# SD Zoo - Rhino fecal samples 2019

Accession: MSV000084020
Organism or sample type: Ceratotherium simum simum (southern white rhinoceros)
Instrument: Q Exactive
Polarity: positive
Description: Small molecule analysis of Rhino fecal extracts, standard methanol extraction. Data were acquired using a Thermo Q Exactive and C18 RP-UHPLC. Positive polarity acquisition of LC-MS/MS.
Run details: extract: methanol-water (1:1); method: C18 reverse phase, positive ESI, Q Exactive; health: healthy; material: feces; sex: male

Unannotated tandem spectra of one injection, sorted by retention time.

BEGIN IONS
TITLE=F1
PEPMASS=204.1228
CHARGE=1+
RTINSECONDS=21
60.045 11
70.065 11
72.081 12
84.044 20
84.081 23
85.028 19
101.060 24
102.091 13
126.055 36
126.091 26
130.086 15
138.055 25
144.065 28
144.102 95
158.081 19
186.075 19
186.112 70
204.121 100
END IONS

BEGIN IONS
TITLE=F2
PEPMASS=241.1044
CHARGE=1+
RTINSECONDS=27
82.065 7
84.081 7
125.998 5
152.071 18
178.050 7
182.040 10
196.096 6
222.074 5
224.091 6
241.105 100
END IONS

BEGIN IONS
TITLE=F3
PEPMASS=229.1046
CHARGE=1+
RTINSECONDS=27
55.055 5
63.040 5
70.065 18
72.081 13
84.081 18
86.096 8
98.096 8
111.044 6
158.024 17
168.102 8
170.022 7
184.134 6
188.056 7
194.081 7
212.092 10
229.103 100
END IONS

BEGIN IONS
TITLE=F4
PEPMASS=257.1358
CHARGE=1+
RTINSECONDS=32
70.065 5
88.110 4
140.069 18
149.006 4
165.054 4
231.249 4
239.088 11
257.136 100
END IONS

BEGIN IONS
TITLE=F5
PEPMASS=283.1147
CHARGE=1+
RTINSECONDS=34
70.065 5
79.887 4
136.062 5
150.180 5
283.115 100
END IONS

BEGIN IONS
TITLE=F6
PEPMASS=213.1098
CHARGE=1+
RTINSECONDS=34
70.066 6
84.960 19
86.096 11
154.050 9
167.070 10
167.105 7
168.065 6
196.060 12
196.096 9
213.109 100
END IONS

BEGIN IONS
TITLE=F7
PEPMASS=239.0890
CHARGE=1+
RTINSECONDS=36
140.069 5
239.089 100
END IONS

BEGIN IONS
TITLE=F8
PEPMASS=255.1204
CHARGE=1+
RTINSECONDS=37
54.998 5
64.083 4
194.080 5
255.119 100
END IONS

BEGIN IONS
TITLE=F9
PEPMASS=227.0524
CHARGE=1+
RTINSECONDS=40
70.065 7
90.977 10
97.065 7
105.070 13
107.085 9
133.076 6
140.070 10
147.116 11
182.080 7
208.097 8
227.052 100
END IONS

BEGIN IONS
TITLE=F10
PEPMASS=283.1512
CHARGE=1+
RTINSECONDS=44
67.889 6
83.045 6
162.052 7
185.013 7
203.023 9
205.051 7
256.242 9
265.891 6
283.151 100
END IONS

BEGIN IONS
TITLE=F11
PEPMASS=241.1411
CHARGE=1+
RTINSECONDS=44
72.937 7
137.129 7
154.979 8
156.994 13
175.005 16
198.021 10
218.994 17
241.141 100
END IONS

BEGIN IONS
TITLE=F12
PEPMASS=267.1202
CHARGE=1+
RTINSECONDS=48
110.937 7
141.150 7
213.887 9
267.120 100
END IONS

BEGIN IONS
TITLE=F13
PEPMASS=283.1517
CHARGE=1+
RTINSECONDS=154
72.876 6
80.086 6
107.049 10
149.097 7
169.017 7
169.031 7
231.261 7
237.091 7
239.127 13
252.845 8
261.065 7
261.098 9
264.073 8
283.150 100
END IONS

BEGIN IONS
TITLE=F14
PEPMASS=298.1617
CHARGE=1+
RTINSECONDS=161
69.017 3
121.028 7
121.064 4
123.044 8
124.090 4
148.070 4
239.070 11
253.085 7
281.079 8
298.162 100
END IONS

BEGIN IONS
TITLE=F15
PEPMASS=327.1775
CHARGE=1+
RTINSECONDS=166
123.044 11
137.023 8
253.084 9
263.070 22
281.079 36
309.077 11
327.178 100
END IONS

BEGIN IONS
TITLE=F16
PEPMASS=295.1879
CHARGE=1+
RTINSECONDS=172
123.043 6
147.045 7
252.196 27
277.084 16
277.141 9
295.188 100
END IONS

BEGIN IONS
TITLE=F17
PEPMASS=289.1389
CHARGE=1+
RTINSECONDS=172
90.977 11
107.085 6
110.139 7
136.971 6
271.129 9
289.139 100
END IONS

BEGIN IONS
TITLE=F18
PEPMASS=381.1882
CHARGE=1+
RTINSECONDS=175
59.049 4
95.031 6
381.184 100
END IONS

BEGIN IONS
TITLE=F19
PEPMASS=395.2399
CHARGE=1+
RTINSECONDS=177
95.049 100
114.871 92
314.118 91
388.022 88
END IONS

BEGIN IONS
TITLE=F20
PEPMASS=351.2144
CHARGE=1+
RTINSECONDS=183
119.085 6
149.095 6
183.175 5
233.114 5
293.134 6
310.821 6
311.321 5
328.960 5
331.317 5
351.215 100
END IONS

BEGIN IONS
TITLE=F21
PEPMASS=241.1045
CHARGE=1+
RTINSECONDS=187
61.995 3
68.901 4
122.883 4
134.079 4
141.052 16
241.105 100
END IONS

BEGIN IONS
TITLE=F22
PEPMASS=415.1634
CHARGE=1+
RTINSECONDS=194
226.115 2
227.059 27
245.069 100
246.071 5
263.080 51
264.083 3
397.254 4
415.164 29
END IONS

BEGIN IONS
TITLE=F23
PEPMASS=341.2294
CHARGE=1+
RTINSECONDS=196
123.042 8
209.077 11
313.905 6
341.229 100
END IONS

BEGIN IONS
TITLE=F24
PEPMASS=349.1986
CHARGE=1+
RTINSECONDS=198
56.980 7
70.919 5
77.945 5
109.064 7
321.014 7
349.198 100
END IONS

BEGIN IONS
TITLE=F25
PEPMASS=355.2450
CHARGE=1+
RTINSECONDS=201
52.921 4
97.040 7
110.003 4
222.995 6
355.245 100
END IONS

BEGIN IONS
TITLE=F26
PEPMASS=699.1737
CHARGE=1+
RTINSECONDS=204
91.864 6
112.096 4
129.946 3
133.139 4
249.043 11
260.792 4
290.272 5
318.804 4
325.074 37
343.085 50
361.175 4
369.065 92
370.070 8
387.075 100
388.078 15
645.985 5
END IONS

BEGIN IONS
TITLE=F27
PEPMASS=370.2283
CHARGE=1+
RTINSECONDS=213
57.046 6
285.093 12
349.248 7
370.227 100
END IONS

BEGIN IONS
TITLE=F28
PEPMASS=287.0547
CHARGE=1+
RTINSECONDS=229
95.085 10
105.070 6
287.055 100
END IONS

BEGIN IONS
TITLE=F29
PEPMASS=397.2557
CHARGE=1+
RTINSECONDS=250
109.872 3
123.041 4
161.199 3
209.078 13
262.043 3
397.256 100
END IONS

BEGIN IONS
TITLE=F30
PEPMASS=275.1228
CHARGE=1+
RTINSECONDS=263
62.991 5
80.910 6
81.070 6
84.071 5
105.070 7
109.101 6
119.085 9
121.101 7
122.096 7
147.116 9
150.091 9
265.139 9
275.123 100
END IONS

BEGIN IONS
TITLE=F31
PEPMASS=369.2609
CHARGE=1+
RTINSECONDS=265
50.994 5
63.061 5
95.055 6
123.042 8
172.904 6
209.078 11
285.932 7
369.260 100
END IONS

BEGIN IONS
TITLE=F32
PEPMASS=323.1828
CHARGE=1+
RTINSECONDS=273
69.070 3
81.070 3
95.085 4
109.101 5
121.164 3
123.041 4
123.117 4
135.117 3
139.112 3
149.132 3
235.131 3
265.103 3
323.182 100
END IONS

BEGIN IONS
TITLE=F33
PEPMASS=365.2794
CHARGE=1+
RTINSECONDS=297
54.928 21
126.053 67
180.838 26
224.025 25
225.117 25
240.232 58
256.017 20
262.214 47
307.272 100
END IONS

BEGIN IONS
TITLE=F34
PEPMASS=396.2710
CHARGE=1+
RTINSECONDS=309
54.901 6
123.041 10
126.031 9
154.861 6
209.078 10
254.234 6
359.063 6
396.272 100
END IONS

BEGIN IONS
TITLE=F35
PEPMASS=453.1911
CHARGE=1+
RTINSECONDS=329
51.943 4
133.158 5
161.815 6
193.013 6
310.306 6
453.187 100
END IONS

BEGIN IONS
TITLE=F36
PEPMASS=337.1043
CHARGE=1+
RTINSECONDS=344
56.007 3
64.978 6
159.925 5
184.847 4
337.104 100
END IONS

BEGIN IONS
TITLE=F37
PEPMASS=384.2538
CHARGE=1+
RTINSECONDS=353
69.986 8
96.954 5
109.102 6
123.041 20
137.057 8
152.068 11
152.095 7
221.224 7
237.108 7
266.275 7
320.255 62
321.261 11
384.254 100
END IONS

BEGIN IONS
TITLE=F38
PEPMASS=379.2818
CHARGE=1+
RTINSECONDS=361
66.957 6
69.070 5
107.085 10
121.101 9
123.041 7
135.117 7
137.097 6
149.083 6
155.009 6
218.922 6
225.765 6
292.871 6
319.263 21
320.262 6
361.274 6
379.282 100
END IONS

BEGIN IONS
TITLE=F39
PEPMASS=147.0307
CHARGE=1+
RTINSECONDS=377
64.927 2
91.054 2
97.008 4
105.070 2
119.085 3
122.019 5
123.964 13
124.015 100
130.028 1
142.025 13
147.031 3
END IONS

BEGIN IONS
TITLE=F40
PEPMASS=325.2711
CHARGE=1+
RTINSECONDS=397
122.121 6
123.042 13
135.152 5
156.136 6
189.149 5
193.084 6
237.110 12
238.892 6
325.272 100
END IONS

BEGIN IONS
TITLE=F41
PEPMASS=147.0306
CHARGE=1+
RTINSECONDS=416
56.965 2
60.987 1
64.928 5
83.013 2
87.124 1
91.054 2
97.008 4
105.070 4
105.954 4
119.085 6
122.019 5
123.964 37
124.015 100
130.029 3
137.056 1
142.025 12
145.101 1
147.030 3
END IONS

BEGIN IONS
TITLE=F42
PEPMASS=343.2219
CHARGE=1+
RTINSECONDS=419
97.133 6
123.042 11
313.141 8
343.221 100
END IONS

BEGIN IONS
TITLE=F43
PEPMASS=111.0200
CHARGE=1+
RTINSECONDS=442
55.055 10
69.070 4
70.040 3
70.942 6
72.937 2
77.999 12
83.049 2
83.086 4
87.004 100
88.004 40
89.002 7
90.947 4
91.054 5
93.070 11
95.049 3
96.009 13
97.009 22
98.007 5
END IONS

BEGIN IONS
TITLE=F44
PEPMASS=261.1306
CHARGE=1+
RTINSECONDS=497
51.337 5
68.676 5
72.751 5
84.352 6
92.204 6
100.198 5
108.174 6
110.668 6
111.518 6
215.711 6
252.126 8
261.131 100
END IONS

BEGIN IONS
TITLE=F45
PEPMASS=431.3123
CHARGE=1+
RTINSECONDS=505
63.953 4
66.049 4
90.977 69
92.931 4
98.886 5
110.948 5
158.964 39
159.986 5
226.951 24
296.808 5
410.019 5
431.311 100
END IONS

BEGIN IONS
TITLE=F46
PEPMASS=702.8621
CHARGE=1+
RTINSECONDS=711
90.977 50
93.915 2
158.964 54
204.808 2
226.951 100
227.956 2
267.145 2
294.940 4
362.885 3
362.924 12
637.472 2
END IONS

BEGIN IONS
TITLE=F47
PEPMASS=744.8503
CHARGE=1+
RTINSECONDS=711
60.059 4
64.978 62
88.987 5
90.977 12
190.777 6
200.952 100
226.950 7
336.927 27
440.971 5
442.532 6
567.584 6
END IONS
